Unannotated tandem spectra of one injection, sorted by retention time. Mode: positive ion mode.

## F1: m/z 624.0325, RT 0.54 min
[(331.9537, 2)  (393.9700, 3)  (455.9858, 3)  (475.9930, 3)  (477.9873, 5)  (540.0049, 12)  (558.0159, 4)  (622.0291, 100)  (624.0306, 2)]

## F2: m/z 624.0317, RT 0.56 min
[(393.9698, 3)  (415.9711, 2)  (455.9855, 2)  (475.9920, 3)  (477.9875, 5)  (540.0052, 12)  (558.0153, 4)  (622.0287, 100)  (624.0325, 2)]

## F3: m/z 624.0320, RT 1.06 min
[(393.9690, 3)  (413.9757, 2)  (455.9863, 3)  (475.9911, 3)  (477.9880, 6)  (540.0043, 13)  (558.0151, 4)  (622.0290, 100)  (624.0325, 2)]

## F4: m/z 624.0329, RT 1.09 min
[(331.9530, 2)  (393.9700, 3)  (413.9755, 2)  (455.9857, 3)  (475.9930, 3)  (477.9865, 5)  (540.0048, 12)  (558.0141, 5)  (622.0291, 100)]

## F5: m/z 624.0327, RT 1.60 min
[(393.9698, 3)  (413.9745, 2)  (415.9713, 2)  (455.9856, 3)  (475.9921, 3)  (477.9890, 5)  (540.0056, 12)  (558.0153, 4)  (622.0297, 100)]

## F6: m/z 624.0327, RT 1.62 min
[(331.9530, 2)  (393.9702, 4)  (413.9747, 2)  (455.9847, 3)  (475.9927, 4)  (477.9885, 6)  (540.0052, 13)  (541.0051, 3)  (558.0147, 4)  (622.0286, 100)  (624.0314, 3)]

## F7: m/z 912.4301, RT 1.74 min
[(93.1038, 21)  (120.0797, 100)  (129.1020, 84)  (132.0817, 22)  (136.0759, 89)  (139.0516, 27)  (157.1372, 24)  (159.0910, 36)  (185.0874, 29)  (186.1284, 32)  (195.1112, 25)  (197.1294, 21)  (207.1115, 23)  (211.1429, 23)  (213.0866, 36)  (216.1315, 22)  (217.1362, 21)  (226.1543, 24)  (227.1213, 21)  (229.1408, 25)  (242.1419, 31)  (258.1026, 33)  (258.1289, 24)  (259.1105, 23)  (284.1367, 22)  (298.1351, 30)  (327.2006, 30)  (739.4088, 24)]

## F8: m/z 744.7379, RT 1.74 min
[(102.0531, 45)  (110.0710, 67)  (120.0810, 84)  (121.0824, 35)  (129.0672, 39)  (129.1023, 100)  (130.0660, 32)  (132.0823, 29)  (136.0748, 89)  (159.0911, 93)  (169.0980, 30)  (186.0886, 27)  (186.1254, 27)  (194.1215, 27)  (197.1289, 30)  (200.1377, 44)  (201.1228, 28)  (213.1180, 28)  (215.1361, 37)  (216.0960, 37)  (221.0890, 32)  (233.0943, 32)  (240.1364, 37)  (243.1257, 34)  (259.1077, 40)  (302.1540, 34)  (353.2199, 30)  (386.2396, 27)]

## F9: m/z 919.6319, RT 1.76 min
[(110.0708, 19)  (120.0798, 80)  (121.0841, 19)  (127.0850, 17)  (129.1020, 100)  (130.0650, 45)  (132.0796, 22)  (136.0739, 30)  (139.0514, 16)  (143.1161, 17)  (155.0831, 20)  (159.0895, 53)  (171.0727, 14)  (173.1299, 18)  (183.1492, 15)  (186.0909, 17)  (187.0730, 17)  (187.0841, 16)  (187.1038, 19)  (197.1249, 15)  (200.1405, 17)  (203.0845, 22)  (211.1435, 16)  (213.0854, 19)  (226.1191, 15)  (235.1035, 21)  (245.1329, 16)  (302.1149, 16)]

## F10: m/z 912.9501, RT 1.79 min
[(103.0570, 15)  (110.0722, 27)  (111.0909, 14)  (120.0804, 66)  (129.1021, 100)  (136.0772, 55)  (141.1017, 15)  (157.1293, 20)  (159.0935, 50)  (175.0871, 14)  (198.1209, 16)  (199.0701, 14)  (201.1244, 23)  (202.0892, 15)  (211.1444, 14)  (212.1021, 14)  (240.1342, 17)  (244.0869, 16)  (251.1546, 22)  (288.1281, 18)  (302.1309, 17)  (343.1785, 15)  (388.2018, 14)  (415.2279, 15)  (427.1833, 14)  (474.2555, 15)  (643.3747, 16)  (809.8704, 16)]

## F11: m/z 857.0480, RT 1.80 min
[(110.0699, 39)  (120.0805, 83)  (121.0826, 31)  (129.1007, 100)  (130.0653, 60)  (136.0754, 88)  (159.0904, 97)  (171.1149, 40)  (173.1275, 41)  (185.0901, 36)  (185.1283, 33)  (201.1219, 38)  (213.0867, 36)  (217.0994, 35)  (217.1353, 34)  (226.1173, 46)  (229.1169, 36)  (241.1404, 34)  (249.1232, 31)  (258.1109, 32)  (259.1443, 30)  (284.1940, 31)  (300.1567, 38)  (301.1553, 31)  (302.1236, 31)  (370.1615, 35)  (394.2054, 31)  (486.2714, 34)]

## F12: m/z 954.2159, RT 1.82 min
[(104.0517, 32)  (110.0714, 71)  (120.0810, 77)  (129.1028, 100)  (130.0651, 53)  (131.0641, 29)  (136.0748, 57)  (158.0807, 30)  (159.0898, 86)  (160.0913, 32)  (170.0932, 36)  (183.1490, 29)  (186.0891, 48)  (197.0961, 35)  (201.1210, 38)  (209.1016, 32)  (215.0975, 39)  (222.0872, 33)  (228.1344, 35)  (233.1247, 33)  (243.1267, 30)  (263.0972, 33)  (287.0946, 29)  (363.1711, 31)  (450.2557, 30)  (556.2669, 30)  (625.3992, 33)  (708.3813, 30)]

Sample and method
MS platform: maXis
Run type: blank
Method: aqueous extract, maXis
Title: Human dataset
